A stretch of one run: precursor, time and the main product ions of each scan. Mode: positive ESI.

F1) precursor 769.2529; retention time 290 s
[149.0927,7]; [257.1584,8]; [333.1566,9]; [333.2012,9]; [335.2152,68]; [336.2216,25]; [337.1029,100]; [338.1095,13]; [397.0925,10]; [425.0879,14]; [455.1280,53]; [456.1374,7]; [481.7646,7]; [572.1522,7]

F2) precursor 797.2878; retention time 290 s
[201.1236,12]; [312.1911,10]; [325.1089,10]; [363.1619,12]; [365.1348,100]; [365.1990,13]; [367.1402,10]; [378.7327,9]; [425.0782,14]; [440.1066,10]; [455.1291,44]; [456.1280,16]; [514.5396,10]; [666.4048,9]

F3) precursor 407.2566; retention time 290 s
[93.0460,8]; [112.0367,8]; [208.1425,8]; [249.1335,8]; [249.1680,9]; [257.1999,8]; [273.1265,8]; [292.1525,8]; [323.2118,8]; [367.1038,8]; [375.2509,8]; [384.6875,8]; [389.2377,19]; [407.2550,100]

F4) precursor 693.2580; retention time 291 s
[99.0386,12]; [131.0794,9]; [133.0695,10]; [171.1375,18]; [211.0843,9]; [261.1086,100]; [262.1110,16]; [298.0267,11]; [350.2104,11]; [351.2083,14]; [425.0821,13]; [426.0924,16]; [455.1296,51]; [456.1296,13]

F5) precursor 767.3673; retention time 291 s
[176.1151,9]; [191.1151,12]; [333.2063,18]; [335.2174,100]; [336.2192,32]; [337.1042,64]; [337.2285,16]; [338.1045,13]; [425.0794,14]; [455.1305,46]; [518.5930,9]; [543.3254,9]; [629.3753,11]; [707.4144,11]

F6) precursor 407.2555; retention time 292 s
[107.0842,9]; [119.0195,5]; [121.0403,25]; [122.0456,6]; [139.0513,6]; [227.0634,6]; [231.1380,5]; [252.0447,5]; [335.2385,5]; [389.2411,32]; [390.2438,11]; [391.2480,7]; [405.2627,5]; [407.2526,100]

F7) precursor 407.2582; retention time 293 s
[91.0545,31]; [121.0387,44]; [121.0648,38]; [123.1210,32]; [183.0951,31]; [249.1427,42]; [285.2240,32]; [317.1814,31]; [364.1458,36]; [383.2146,45]; [389.2404,100]; [390.2453,69]; [405.1715,31]; [405.2613,78]

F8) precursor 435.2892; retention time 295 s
[121.0386,62]; [121.1063,47]; [161.0560,35]; [169.0347,36]; [189.1103,36]; [209.1130,35]; [260.1318,38]; [305.1716,38]; [307.1460,38]; [339.2104,36]; [387.0773,36]; [415.2341,36]; [433.1464,100]; [433.2568,50]

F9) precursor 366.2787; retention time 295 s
[107.0903,96]; [110.0756,81]; [135.1137,88]; [165.1260,81]; [205.1592,100]; [231.1227,73]; [233.0611,73]; [243.0928,96]; [277.1860,77]; [295.2255,81]; [305.2361,88]; [328.0981,81]; [342.2123,77]; [348.2002,85]

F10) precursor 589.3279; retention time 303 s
[213.1078,36]; [227.1275,67]; [245.1357,28]; [383.2040,58]; [397.2168,48]; [401.2156,100]; [402.2170,28]; [415.2304,70]; [416.2342,26]; [536.3032,20]; [553.2996,65]; [554.2994,37]; [571.3094,61]; [572.3199,39]

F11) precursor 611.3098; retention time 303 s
[119.0866,47]; [122.1060,49]; [149.0222,45]; [165.0876,53]; [195.0904,51]; [233.1582,55]; [267.1529,76]; [269.1975,49]; [279.9700,49]; [329.1958,49]; [365.1328,51]; [403.2248,57]; [487.3178,57]; [609.3094,100]

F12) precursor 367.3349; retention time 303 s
[175.1479,3]; [183.1879,2]; [208.1681,2]; [217.0510,5]; [229.1591,2]; [305.2151,2]; [348.2514,11]; [349.2555,7]; [349.3190,10]; [350.3171,3]; [365.1339,23]; [365.1875,2]; [365.2297,3]; [367.3304,100]

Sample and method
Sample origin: Homo sapiens
Mass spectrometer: maXis
Study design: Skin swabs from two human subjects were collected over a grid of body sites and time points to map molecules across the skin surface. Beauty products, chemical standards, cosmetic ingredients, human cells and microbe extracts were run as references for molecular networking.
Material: skin swab
Study: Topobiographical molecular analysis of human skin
